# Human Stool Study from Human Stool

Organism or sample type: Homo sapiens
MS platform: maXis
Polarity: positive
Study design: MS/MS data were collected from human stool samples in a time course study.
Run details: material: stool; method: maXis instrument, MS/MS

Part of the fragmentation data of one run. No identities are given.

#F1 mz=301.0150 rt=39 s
186.0895 100
221.0585 69
185.0820 56
108.0685 34
223.0561 20
204.0314 18
187.0920 16
107.0614 10
222.0609 9
169.0635 8

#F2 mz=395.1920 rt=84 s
120.0805 100
311.1612 46
327.1617 45
347.1905 38
253.1169 29
348.1913 28
285.1741 25
307.1313 25
193.0647 24
312.1690 23

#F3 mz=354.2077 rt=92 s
136.0743 100
240.1287 46
137.0774 28
143.1190 27
129.1007 22
147.0469 19
222.1232 18
327.2276 18
171.1467 18
267.0201 18

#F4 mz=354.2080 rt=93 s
136.0764 100
119.0489 48
171.1465 34
181.0986 33
91.0548 23
239.1481 22
129.1045 21
240.1341 20
286.0252 19
294.7950 18

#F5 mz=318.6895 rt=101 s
136.0770 100
119.0504 81
129.1040 66
240.1429 40
195.1192 34
137.0820 31
157.1332 28
156.0760 28
213.0829 25
147.0424 23

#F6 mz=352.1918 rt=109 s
136.0760 100
339.2045 29
240.1331 22
119.0500 20
129.1036 19
292.1285 19
183.1496 16
240.1553 14
147.0420 12
239.1479 11

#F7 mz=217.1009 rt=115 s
144.0808 100
117.0666 22
143.0743 22
145.0847 20
194.9458 20
217.1030 18
130.0717 16
135.9321 15
141.0288 13
152.0668 13

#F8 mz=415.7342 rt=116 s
185.1645 100
141.1022 65
129.1020 62
284.1265 60
226.1181 58
209.0912 54
248.1609 49
244.1280 48
213.1607 43
185.0944 37

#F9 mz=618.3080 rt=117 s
540.0097 100
558.0145 62
393.9786 47
333.1438 40
270.9798 35
476.0023 35
477.9883 35
595.5560 30
503.5455 30
331.2102 29

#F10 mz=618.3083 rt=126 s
540.0046 100
393.9659 74
477.9865 55
227.0344 41
337.1672 38
277.1102 38
415.9773 38
349.9752 37
476.0024 35
142.8213 35

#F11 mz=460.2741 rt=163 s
159.1113 100
187.1082 58
185.1695 36
187.1425 32
185.1282 32
133.0641 26
158.0821 25
203.1018 24
202.0822 22
339.2112 22

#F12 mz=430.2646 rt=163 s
143.1177 100
171.1125 87
228.1357 60
155.0836 48
215.1385 42
147.0768 33
213.1608 30
199.1435 27
272.1500 24
275.0486 24

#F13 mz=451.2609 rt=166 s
217.1184 100
207.1130 37
218.1250 28
120.0804 27
136.0769 27
173.1296 23
199.1055 18
189.1199 17
313.2008 17
155.1016 16

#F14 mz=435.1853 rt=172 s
435.1829 100
361.1466 55
110.0719 24
433.2005 18
136.0752 16
129.1037 15
155.0813 14
275.1550 14
187.1088 14
287.1104 14

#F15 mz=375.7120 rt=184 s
120.0824 100
200.1388 48
129.1040 45
183.1137 31
319.1389 29
170.1316 29
196.1473 28
129.0635 28
166.0907 26
141.1025 25

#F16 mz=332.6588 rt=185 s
156.0771 100
136.0763 57
110.0717 36
120.0813 21
253.1310 19
235.1165 18
237.1224 16
192.1017 14
107.0501 12
174.0906 8

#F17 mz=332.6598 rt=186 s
156.0780 100
136.0762 72
110.0734 66
120.0821 43
235.1219 31
237.1235 30
253.1292 22
174.0920 20
111.0752 15
192.1021 14

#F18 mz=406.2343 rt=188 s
173.1302 100
129.1032 77
216.1363 42
136.0768 42
101.0768 31
189.0886 26
201.1267 25
171.0737 24
161.0939 24
110.0713 24

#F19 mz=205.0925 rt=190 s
145.0185 100
163.0279 59
189.0436 59
112.9940 43
183.0813 35
161.0628 34
100.9927 33
139.0516 32
181.0378 26
120.0815 23

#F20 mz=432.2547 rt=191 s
136.0769 100
129.1037 38
181.0983 30
175.1058 23
118.0891 20
239.1515 20
130.1092 20
240.1317 19
173.1271 15
147.0445 14

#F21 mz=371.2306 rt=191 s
133.0869 100
197.1302 34
196.1456 34
177.1112 33
253.1694 22
166.0605 18
228.1721 17
192.0723 17
110.0735 16
129.0684 16

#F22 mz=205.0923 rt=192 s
139.0536 100
189.0450 93
145.0171 92
163.0276 91
161.0687 46
183.0790 45
100.9924 41
126.0404 37
143.0035 24
98.9776 19

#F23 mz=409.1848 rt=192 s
409.1837 100
136.0746 53
129.1024 35
120.0826 29
128.1089 15
211.1097 15
268.1072 15
200.1242 14
195.1132 14
285.0853 13

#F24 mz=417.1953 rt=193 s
120.0818 100
110.0725 34
225.1001 25
195.0888 25
121.0862 20
282.1216 19
201.1274 16
159.1147 10
167.0942 10
229.1176 9

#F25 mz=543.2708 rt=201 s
279.1357 100
280.1376 22
439.1605 20
110.0719 20
195.0910 19
336.2043 18
510.1962 12
324.1339 10
482.1976 9
111.0784 8

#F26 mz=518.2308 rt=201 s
229.1540 100
309.1481 76
176.0395 51
208.0704 28
272.0715 27
278.1198 23
290.0843 23
310.1485 23
501.2091 20
120.0834 20

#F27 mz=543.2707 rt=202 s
279.1356 100
110.0724 31
336.2057 23
280.1385 21
439.1598 21
195.0878 18
510.1987 14
337.2061 7
324.1330 7
482.2011 7

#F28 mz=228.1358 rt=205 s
181.0771 100
199.0888 80
154.0672 49
155.0685 19
182.0810 19
200.0892 14
145.0178 12
183.0795 11
139.0534 7
205.0908 7

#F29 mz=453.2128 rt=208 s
453.2143 100
451.2126 30
120.0821 26
136.0782 19
228.1009 10
309.1980 10
110.0734 10
229.1552 10
129.1016 8
197.1307 8

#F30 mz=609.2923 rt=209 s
120.0832 100
260.0908 61
492.2471 40
407.1554 39
207.1129 38
171.1142 33
143.1192 31
235.1063 27
234.1216 25
217.0980 24

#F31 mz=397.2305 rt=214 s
120.0823 100
136.0778 81
110.0723 80
209.1054 40
129.1037 38
171.1135 37
181.1022 35
164.0710 33
264.1375 31
147.1149 31

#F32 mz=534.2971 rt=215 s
286.1792 100
169.0983 94
141.1031 58
176.1081 40
279.1364 34
120.0821 27
186.0903 22
249.1266 22
129.1002 17
221.1286 17

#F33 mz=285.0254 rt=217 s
108.0471 100
156.0140 80
92.0519 15
130.0190 15
157.0163 7
132.0166 6
109.0496 5
158.0104 4
184.0787 2
93.0553 2

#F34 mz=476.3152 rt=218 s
133.0884 100
177.1146 49
459.2851 16
221.1398 9
134.0913 7
309.1947 6
175.0976 6
460.2870 6
178.1192 5
131.0724 5

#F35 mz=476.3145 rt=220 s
133.0883 100
177.1146 48
459.2853 16
134.0913 10
221.1394 10
178.1159 7
131.0729 6
460.2916 6
136.0789 5
120.0815 5

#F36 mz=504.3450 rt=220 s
467.1937 100
209.1409 94
238.1212 56
237.1381 44
203.1398 29
164.1196 28
171.1133 28
136.0764 27
129.1042 26
132.1029 25

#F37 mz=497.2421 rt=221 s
497.2419 100
495.2466 78
358.9936 21
437.2434 19
120.0832 13
313.1289 10
197.1271 9
468.2527 9
167.0856 9
156.0131 9

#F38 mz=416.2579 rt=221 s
416.2567 100
143.1211 11
223.1120 6
156.0204 5
110.0761 4
120.0836 4
284.0996 4
285.1324 4
340.9814 4
359.0821 4

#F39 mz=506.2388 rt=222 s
209.1411 100
110.0744 86
467.1941 78
237.1370 72
212.1047 45
132.1054 29
238.1227 28
104.0551 28
210.1453 25
167.0839 25

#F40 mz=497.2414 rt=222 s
495.2494 100
437.2407 23
497.2443 21
438.2426 6
136.0770 4
156.0134 3
229.1566 3
167.1189 3
216.1003 3
439.2505 2

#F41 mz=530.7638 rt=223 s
120.0827 100
110.0747 30
183.1143 29
195.0899 28
235.1127 21
264.1118 18
212.1198 17
229.1209 16
282.1212 16
228.1369 14

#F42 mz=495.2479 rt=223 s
495.2478 100
437.2403 23
438.2486 10
493.2247 6
120.0829 6
110.0725 5
215.1424 4
393.2142 3
194.1196 3
437.3350 3

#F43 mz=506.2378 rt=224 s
467.1942 100
110.0722 72
307.0083 58
120.0854 48
209.1410 45
238.1276 41
164.1254 38
334.1623 30
187.1445 30
223.0984 30

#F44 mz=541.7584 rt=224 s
209.1063 100
538.2331 48
110.0735 39
192.0801 28
308.1752 25
212.1066 24
166.0646 22
132.1048 21
181.1111 17
237.1350 17

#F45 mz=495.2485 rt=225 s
495.2484 100
408.1499 99
175.0421 69
194.1193 68
437.2451 40
213.0667 39
149.0620 33
409.1555 29
161.0608 27
479.2288 24

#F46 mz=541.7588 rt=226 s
209.1060 100
212.1047 77
538.2358 75
136.0786 43
110.0729 42
192.0800 36
181.1109 36
132.1055 35
308.1757 35
215.1403 30

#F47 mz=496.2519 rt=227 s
408.1474 100
496.2498 84
175.0415 42
213.0646 40
194.1195 31
437.2373 26
325.1109 22
409.1539 21
149.0615 18
309.0790 17

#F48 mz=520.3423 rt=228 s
133.0888 100
177.1152 58
503.3123 24
221.1411 10
134.0917 6
178.1180 6
265.1680 5
175.0983 5
504.3173 5
283.1801 4

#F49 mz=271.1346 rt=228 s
145.0196 100
233.0733 96
207.0578 95
251.0836 75
271.1347 74
161.0670 72
189.0467 70
163.0298 69
227.1056 62
249.1214 43

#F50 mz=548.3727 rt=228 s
177.1153 100
503.3137 48
133.0883 45
548.3713 29
118.0888 25
227.1817 22
187.1448 22
129.1053 21
201.1229 21
271.1361 20

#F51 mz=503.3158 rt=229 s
133.0885 100
177.1144 48
147.1202 16
221.1400 15
232.1735 11
134.0910 9
117.0951 7
131.0731 7
150.0914 7
129.1059 6

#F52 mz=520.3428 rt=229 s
133.0884 100
177.1150 48
503.3122 15
221.1426 11
175.0985 7
134.0921 6
178.1187 6
265.1694 5
504.3224 4
131.0732 4

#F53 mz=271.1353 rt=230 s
233.0747 100
189.0486 97
145.0202 87
251.0839 79
163.0305 79
207.0575 74
161.0687 63
174.0766 57
271.1355 54
249.1210 45

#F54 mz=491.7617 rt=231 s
187.1108 100
223.1579 56
251.1546 42
120.0827 30
298.1427 27
110.0727 25
178.1388 24
141.1047 19
169.0996 14
136.0790 14

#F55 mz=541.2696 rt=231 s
539.2764 100
541.2719 80
481.2628 11
482.2693 9
229.1592 7
539.4088 7
120.0838 6
215.1404 6
464.2862 6
195.1565 5

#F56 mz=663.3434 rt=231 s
286.1798 100
169.0994 60
249.1279 32
525.3008 29
141.1033 27
369.2197 25
229.1532 22
187.1067 20
277.1200 20
159.0942 17

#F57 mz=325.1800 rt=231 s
164.0735 100
136.0777 80
182.0830 38
137.0595 33
126.0928 27
165.0575 16
165.0785 15
245.1207 11
137.0785 10
129.1029 10

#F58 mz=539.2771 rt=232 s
539.2764 100
481.2681 17
482.2751 5
129.1052 2
251.1342 2
143.1188 2
215.1437 2
223.1158 2
120.0820 2
183.1485 2

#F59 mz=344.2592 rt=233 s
185.1673 100
199.1821 42
129.1035 32
231.1717 31
251.1530 23
136.0742 22
260.2008 20
187.1066 20
227.1788 19
212.1126 18

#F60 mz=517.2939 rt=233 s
133.0889 100
177.1150 62
503.3137 31
103.0412 20
265.1661 20
187.1481 18
459.2844 17
187.1126 17
120.0836 14
136.0811 12
